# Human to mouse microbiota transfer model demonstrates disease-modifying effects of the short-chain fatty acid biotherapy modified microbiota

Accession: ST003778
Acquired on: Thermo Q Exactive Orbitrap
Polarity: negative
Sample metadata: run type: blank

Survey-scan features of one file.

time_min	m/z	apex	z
11.23	614.7997	3.8e4	-
11.23	347.9073	3.7e4	-
11.23	179.0561	3.4e4	-
11.23	483.9454	3.3e4	-
11.25	568.8343	9.7e4	-
11.25	188.9317	5.6e4	-
11.25	880.6954	4.2e4	-
11.25	485.8495	3.4e4	-
11.25	334.8789	3.3e4	-
11.26	414.8476	3.7e4	-
11.26	504.3250	3.6e4	-
11.26	111.0198	3.5e4	-
11.26	103.0147	3.4e4	-
11.28	100.9954	8.8e4	-
11.28	304.9022	5.5e4	-
11.28	353.8748	3.7e4	-
11.28	443.3528	3.6e4	-
11.30	735.7486	1.0e5	-
11.30	171.0661	9.0e4	-
11.30	567.8003	4.8e4	-
11.30	295.4051	4.6e4	-
11.30	347.8630	3.8e4	-
11.30	463.8480	3.5e4	-
11.30	130.0507	3.5e4	-
11.30	681.4320	3.4e4	-
11.31	886.7185	5.8e4	-
11.31	983.6668	5.5e4	-
11.31	686.2769	5.3e4	-
11.31	822.7204	5.3e4	-
11.31	184.9610	5.1e4	-
11.31	905.6917	4.7e4	-
11.31	855.7212	4.7e4	-
11.31	300.8944	4.6e4	-
11.31	221.0817	4.0e4	-
11.31	117.0402	4.0e4	-
11.33	757.7387	7.7e4	-
11.33	694.7595	6.2e4	-
11.33	683.4372	5.1e4	-
11.34	386.8655	6.6e4	-
11.34	724.7652	5.1e4	-
11.34	980.6572	5.0e4	-
11.34	730.0859	4.1e4	-
11.34	560.3159	4.0e4	-
11.34	864.7233	3.7e4	-
11.36	337.3894	7.8e4	-
11.36	564.7915	5.4e4	-
11.36	826.7259	5.1e4	-
11.37	496.3360	5.7e4	-
11.37	761.2470	4.1e4	-
11.37	144.9921	3.9e4	-
11.39	719.7634	5.2e4	-
11.39	874.6953	5.2e4	-
11.39	398.3603	5.2e4	-
11.40	100.9739	1.3e5	-
11.40	144.9556	5.5e4	-
11.40	361.8665	5.0e4	-
11.40	646.7786	4.8e4	-
11.40	858.7037	3.7e4	-
11.42	547.8265	5.1e4	-
11.42	235.9532	4.3e4	-
11.42	705.7949	4.2e4	-
11.42	162.9527	4.1e4	-
11.44	379.8803	7.5e4	-
11.44	207.9445	5.4e4	-
11.44	304.9025	4.5e4	-
11.44	580.8110	3.4e4	-
11.45	652.7849	1.1e5	-
11.45	123.9885	8.0e4	-
11.45	734.7321	4.7e4	-
11.45	671.7816	3.6e4	-
11.47	100.9783	1.2e5	-
11.47	144.9633	6.3e4	-
11.47	708.2659	4.3e4	-
11.47	419.8711	4.2e4	-
11.47	447.8319	3.7e4	-
11.48	147.9628	3.8e4	-
11.48	144.0662	3.7e4	-
11.50	674.7778	5.6e4	-
11.50	490.0159	4.7e4	-
11.50	249.1492	4.1e4	-
11.50	151.0398	3.5e4	-
11.51	462.8705	6.8e4	-
11.51	485.8480	4.9e4	-
11.51	761.4760	4.9e4	-
11.51	174.9537	4.1e4	-
11.51	206.9354	3.5e4	-
11.53	167.0576	1.1e5	-
11.53	237.0912	7.8e4	-
11.53	109.0404	5.3e4	-
11.53	135.0308	4.5e4	-
11.53	111.0198	4.4e4	-
11.53	269.2483	3.3e4	-
11.55	613.2960	4.6e4	-
11.55	398.8641	4.4e4	-
11.55	146.9603	4.3e4	-
11.55	199.1336	3.7e4	-
11.55	135.0450	3.5e4	-
11.56	478.4274	6.1e4	-
11.56	144.9870	5.4e4	-
11.56	294.9205	4.5e4	-
